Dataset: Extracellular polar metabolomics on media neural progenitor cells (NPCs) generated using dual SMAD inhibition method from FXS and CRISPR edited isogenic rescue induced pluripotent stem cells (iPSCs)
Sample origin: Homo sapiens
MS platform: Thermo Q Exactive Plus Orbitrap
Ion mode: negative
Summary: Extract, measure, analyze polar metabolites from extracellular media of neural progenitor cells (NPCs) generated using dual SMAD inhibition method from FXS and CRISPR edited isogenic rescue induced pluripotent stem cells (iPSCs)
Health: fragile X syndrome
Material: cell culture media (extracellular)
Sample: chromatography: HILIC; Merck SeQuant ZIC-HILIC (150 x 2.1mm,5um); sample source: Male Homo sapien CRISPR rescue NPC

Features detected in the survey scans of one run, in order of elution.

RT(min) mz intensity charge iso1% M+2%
4.14 97.003 1.5e5 - - -
4.14 155.045 1.2e5 - - -
4.14 104.024 1.2e5 - - -
4.14 79.029 1.1e5 - - -
4.14 137.046 1.0e5 - - -
4.14 196.994 9.9e4 - - -
4.14 134.972 9.3e4 - - -
4.14 95.060 8.9e4 - - -
4.14 94.976 8.2e4 - - -
4.14 154.061 8.1e4 - - -
4.14 189.041 7.8e4 - - -
4.14 126.030 7.8e4 - - -
4.14 219.088 7.7e4 - - -
4.14 200.002 7.3e4 - - -
4.14 107.060 7.2e4 - - -
4.14 197.057 7.0e4 - - -
4.14 190.061 6.9e4 - - -
4.14 112.003 5.7e4 - - -
4.16 141.066 1.0e5 - - -
4.16 174.961 9.4e4 - - -
4.21 162.078 3.0e5 - - -
4.21 255.100 1.6e5 - - -
4.21 226.073 1.5e5 - - -
4.21 229.084 1.3e5 - - -
4.21 180.077 1.2e5 - - -
4.21 253.084 1.2e5 - - -
4.21 197.083 1.1e5 - - -
4.21 139.003 1.0e5 - - -
4.21 92.032 9.9e4 - - -
4.21 149.054 9.8e4 - - -
4.21 137.071 9.4e4 - - -
4.21 139.014 8.6e4 - - -
4.21 258.100 8.6e4 - - -
4.21 226.109 8.5e4 - - -
4.21 121.059 8.3e4 - - -
4.21 174.041 8.1e4 - - -
4.21 146.046 8.0e4 - - -
4.21 215.068 7.7e4 - - -
4.21 239.068 7.2e4 - - -
4.21 153.066 7.0e4 - - -
4.21 270.111 6.8e4 - - -
4.21 204.052 6.6e4 - - -
4.21 283.095 5.9e4 - - -
4.24 103.002 1.0e5 - - -
4.24 152.034 1.0e5 - - -
4.24 168.049 8.4e4 - - -
4.24 154.086 8.0e4 - - -
4.24 141.029 7.7e4 - - -
4.24 187.073 7.6e4 - - -
4.24 277.018 6.2e4 - - -
4.24 260.094 5.9e4 1 17 -
4.26 88.011 1.6e5 - - -
4.26 394.066 1.3e5 1 13 -
4.26 189.033 1.3e5 - - -
4.26 156.066 6.8e4 - - -
4.26 149.994 6.8e4 - - -
4.28 132.011 4.8e5 - - -
4.28 224.005 1.5e5 - - -
4.28 305.978 1.3e5 - - -
4.28 170.081 7.7e4 - - -
4.29 472.044 8.3e4 - - -
4.31 326.038 1.8e5 - - -
4.31 108.977 1.2e5 - - -
4.31 100.984 8.8e4 - - -
4.31 114.935 6.9e4 - - -
4.31 165.018 5.8e4 - - -
4.33 228.089 2.6e5 - - -
4.33 243.100 1.8e5 - - -
4.33 239.105 1.8e5 - - -
4.33 224.094 1.5e5 - - -
4.33 132.039 1.4e5 - - -
4.33 227.105 1.3e5 - - -
4.33 232.084 1.3e5 - - -
4.33 220.084 1.0e5 - - -
4.33 187.073 9.9e4 - - -
4.33 149.071 9.3e4 - - -
4.33 217.084 9.0e4 - - -
4.33 178.073 9.0e4 - - -
4.33 249.089 8.9e4 - - -
4.33 267.100 8.9e4 - - -
4.33 112.970 8.6e4 - - -
4.33 130.929 7.4e4 - - -
4.33 192.077 7.2e4 - - -
4.33 157.086 7.0e4 - - -
4.33 221.060 6.6e4 - - -
4.33 271.095 6.3e4 - - -
4.33 132.867 6.3e4 - - -
4.33 254.116 6.2e4 - - -
4.33 256.095 6.1e4 - - -
4.33 117.055 5.9e4 - - -
4.33 226.093 5.9e4 - - -
4.33 155.001 5.6e4 - - -
4.36 135.038 6.9e4 - - -
4.36 219.101 6.2e4 - - -
4.38 219.044 8.3e4 - - -
4.38 137.986 7.4e4 - - -
4.38 181.061 5.9e4 - - -
4.38 187.098 5.8e4 - - -
4.40 249.055 5.5e5 1 11 -
4.40 124.006 1.8e5 - - -
